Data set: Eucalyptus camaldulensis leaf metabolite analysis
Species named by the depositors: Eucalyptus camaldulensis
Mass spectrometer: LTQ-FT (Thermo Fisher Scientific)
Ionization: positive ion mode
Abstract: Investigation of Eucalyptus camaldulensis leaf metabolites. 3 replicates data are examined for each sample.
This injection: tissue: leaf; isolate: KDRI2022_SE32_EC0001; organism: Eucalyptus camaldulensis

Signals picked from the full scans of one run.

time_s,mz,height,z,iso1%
2910,455.280,1.3e5,1,30
2912,473.290,9.3e4,1,30
3007,308.001,1.5e5,-,-
3007,309.998,1.2e5,-,-
3011,610.285,2.5e5,-,-
3011,609.272,9.4e4,1,39
3019,810.875,7.2e4,1,13
3062,1101.699,6.9e4,1,67
3088,810.401,8.5e4,2,101
3116,609.281,9.6e5,-,-
3116,810.417,3.1e5,2,85
3167,609.257,1.3e5,-,-
3167,811.421,1.2e5,-,-
3167,810.373,8.1e4,1,38
3197,609.282,1.6e5,1,36
3197,810.417,1.0e5,2,90
